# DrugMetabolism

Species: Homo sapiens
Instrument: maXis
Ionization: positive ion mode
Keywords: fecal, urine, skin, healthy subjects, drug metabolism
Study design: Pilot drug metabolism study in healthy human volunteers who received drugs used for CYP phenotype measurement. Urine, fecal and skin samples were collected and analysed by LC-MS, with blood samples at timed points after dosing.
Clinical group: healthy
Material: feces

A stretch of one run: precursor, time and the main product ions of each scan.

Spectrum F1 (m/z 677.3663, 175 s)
w <10%	116.0687	221.1271	303.1751	386.1638	476.2590	517.2267	657.1863	675.2495
m 10-30%	89.0558	133.0839	177.1110	337.1028	365.1403	666.8914	674.3560	674.8527	675.3524
vs >70%	677.3611

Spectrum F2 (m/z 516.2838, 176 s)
w <10%	133.0831	144.0746	152.1006	153.0542	175.0386	306.1909	355.1068	390.2162	393.1450	414.1591	448.7246	454.1460	498.1753	498.3101	514.1387
m 10-30%	513.2789	514.2687
vs >70%	516.2806

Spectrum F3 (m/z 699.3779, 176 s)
w <10%	95.0493	180.0985	367.1800	423.2505	431.0883	447.1548	487.2303	489.1333	575.0830	598.6666	681.4101	683.2455	688.3787	693.6635
m 10-30%	696.8733	696.9113	697.3719
vs >70%	699.3773

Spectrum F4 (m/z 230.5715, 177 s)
w <10%	106.0325	145.0135	151.0662	177.0490	180.0078	198.0173	216.0297
m 10-30%	150.0608	160.9873	163.0263	179.0019	181.0379	207.0547	225.0656
s 30-70%	149.0572	197.0108	215.0227
vs >70%	105.0299

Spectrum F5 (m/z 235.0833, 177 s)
w <10%	172.0260	232.0174
s 30-70%	235.0835
vs >70%	233.0792

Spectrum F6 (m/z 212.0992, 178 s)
m 10-30%	105.0301	150.0608
vs >70%	149.0577

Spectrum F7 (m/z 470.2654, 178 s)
w <10%	156.0686	229.1552	233.0732	261.0764	261.1088	263.1350	282.0896	343.1324	346.1333	346.1793	379.6599	455.1807	468.1662	468.2021	468.2486
m 10-30%	345.1780	468.3116
vs >70%	470.2655

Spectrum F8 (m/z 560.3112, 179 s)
w <10%	87.0404	133.0828	144.0748	166.0946	180.1005	188.1091	233.0752	303.1738	351.1738	383.1930	492.8354	549.3054	553.2589	557.2271	557.2734	558.2004	558.3463
vs >70%	560.3124

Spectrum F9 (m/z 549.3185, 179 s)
w <10%	89.0532	133.0817	177.1118	293.1855	339.1056	547.2193	547.2574
m 10-30%	233.0740	338.1105
vs >70%	337.1051

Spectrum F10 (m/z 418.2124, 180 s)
w <10%	181.0529	182.1698	200.0739	269.0415	288.1172	335.6707	386.1748	416.1048	416.5115
m 10-30%	180.0954	233.0791	233.1055	260.1147	295.1345	416.1492	416.2037
vs >70%	294.1356	418.2155

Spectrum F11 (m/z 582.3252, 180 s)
w <10%	144.0782	166.0932	210.1170	267.1619	293.1823	444.0585	539.2460	558.2404	562.9872	565.2145	570.7929	579.2222	579.3102	579.8616	580.3382
m 10-30%	89.0548	580.2396
vs >70%	582.3252

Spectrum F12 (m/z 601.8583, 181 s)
m 10-30%	102.0625	273.0830	289.0771	309.1927	385.1196	412.1764	437.1049	459.1526	467.6746	593.8409
s 30-70%	133.0836	155.0940	180.0995	199.1255	221.1395	585.2267	599.2704
vs >70%	177.1120

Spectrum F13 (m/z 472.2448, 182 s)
w <10%	81.0296	166.0849	168.0636	181.1056	291.1740	304.1750	304.2100	345.1433	347.0806	349.1620	430.6779	469.3041
m 10-30%	346.1307	348.1663
s 30-70%	180.1009
vs >70%	303.1708	347.1600	472.2471

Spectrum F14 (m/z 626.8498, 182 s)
w <10%	81.0336	180.0984	542.0023
m 10-30%	133.0828	168.1034	228.0964	306.1061	379.1254	439.2175	541.0138	559.0134	622.0149	624.8767	625.0330	625.1391	626.8491
vs >70%	623.0306	624.0338

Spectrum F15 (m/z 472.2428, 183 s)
w <10%	168.0662	182.1050	293.1864	311.1091	346.1349	349.1666	427.2227	439.1451	453.1319	469.2999	470.4904
m 10-30%	181.1022	304.1725	348.1682
s 30-70%	303.1725	472.2439
vs >70%	180.1009	347.1588

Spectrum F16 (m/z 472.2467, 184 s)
w <10%	120.0765	168.0969	181.1041	293.1849	345.1449	346.1329	349.1689	470.1962
m 10-30%	304.1735	348.1637
s 30-70%	180.1014
vs >70%	303.1704	347.1613	472.2427

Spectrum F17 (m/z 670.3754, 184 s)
m 10-30%	124.0814	133.0879	240.1325	265.1773	286.6899	292.1059	293.1833	333.1808	354.1346	457.1225	459.1658	592.6579	602.5018	652.3477	652.8392	667.3223	668.3030
vs >70%	670.3788

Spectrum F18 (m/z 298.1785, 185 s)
w <10%	205.0497	211.1222	215.1601	217.0114	231.0241	239.1303	261.1463	265.1427	266.1464	279.2002	286.1282
m 10-30%	138.0937	180.1002	207.1111	268.1708	274.1173
s 30-70%	83.0833
vs >70%	126.0888

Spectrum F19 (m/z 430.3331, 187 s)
w <10%	126.0897	161.1259	218.0952	256.1018	291.1550	291.2116	305.1499	307.1427	328.0925	362.0508	401.1542	411.1548	415.1287	428.7056
m 10-30%	180.1000	293.1832	416.7072
vs >70%	430.3324

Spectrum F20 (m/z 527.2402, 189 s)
w <10%	137.0625	180.1014	200.1066	272.1372	404.1812	431.5190	445.1640	458.1432	462.1975	476.1086	512.2298	525.1799
m 10-30%	166.0852	507.2318	525.2687	527.2390
s 30-70%	403.1599
vs >70%	402.1561

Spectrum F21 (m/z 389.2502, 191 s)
w <10%	126.0882	146.0477	175.0475	218.1698	237.0900	267.0607	275.0852	309.1520	310.9858	311.1401	317.0979	326.9494	330.6528	331.0958	347.0599	387.1770
m 10-30%	344.1562
vs >70%	389.2556

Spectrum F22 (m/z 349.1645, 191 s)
w <10%	145.0661	180.0839	209.1164	218.0883	230.0689	242.0621	254.1830	276.2154	295.1323	302.1370	319.1083	320.0786	325.0966	327.1633	328.1003	347.1062
m 10-30%	330.1701
vs >70%	349.1662

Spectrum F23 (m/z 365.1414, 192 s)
w <10%	122.0234	145.0883	164.1438	172.1337	179.0593	181.1108	182.0742	210.1561	228.0504	234.1169	244.1318	258.0681	263.0903	309.0842	331.1969	345.2090	363.1813
vs >70%	365.1379

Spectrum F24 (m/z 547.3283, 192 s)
w <10%	155.1086	225.1372	233.0789	246.0636	339.2009	420.2324	467.2157	487.1724	537.2296	544.1949
m 10-30%	272.1501	273.1548	298.1671	422.2442	423.2517	545.3086
s 30-70%	337.1064
vs >70%	547.3333

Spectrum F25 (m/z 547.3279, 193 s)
w <10%	213.1358	233.0965	272.1457	382.1451	421.2282	464.2214	544.2688
m 10-30%	173.1448	180.0989	293.1233	297.1610	339.1183	423.2528	545.3060
s 30-70%	298.1679	337.1072	422.2398
vs >70%	547.3260

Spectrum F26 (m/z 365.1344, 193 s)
w <10%	97.0947	141.0617	157.0932	167.0662	175.1430	180.1006	193.1303	209.1195	215.1095	221.0875	277.1456	284.1742	301.1759	331.1908	345.2096	348.1868	363.2249
vs >70%	365.1363

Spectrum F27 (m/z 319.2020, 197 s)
w <10%	88.0368	143.0451	145.0444	149.0518	151.0225	177.9481	180.1204	192.1070	193.1025	194.1630	231.9749	244.0948	247.0907	263.0857	304.1019	317.1085
m 10-30%	195.1183
vs >70%	194.1181

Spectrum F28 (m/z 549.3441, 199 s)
w <10%	362.1775	413.2379	423.1522	425.3104	426.2723	439.2075	501.2705	509.1935	546.1863	547.2819
m 10-30%	299.1738	301.1882	337.1011	424.2569	425.2699	547.3329
s 30-70%	300.1826
vs >70%	549.3434

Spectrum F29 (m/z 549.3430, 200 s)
w <10%	126.0887	227.1491	233.0741	241.1783	301.1862	302.1909	337.1002	338.1168	393.2141	424.2596	426.2719	547.2124	547.2867	547.3326
m 10-30%	299.1757	425.2705
s 30-70%	300.1807
vs >70%	549.3430

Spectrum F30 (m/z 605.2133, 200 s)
w <10%	255.0233	261.1110	366.1472	379.0442	395.2005	423.1706	467.2388	482.1285	482.1870	602.3026	603.2960
m 10-30%	166.0833	291.1666	303.1804	315.0480	481.1318
s 30-70%	365.1385
vs >70%	480.1282
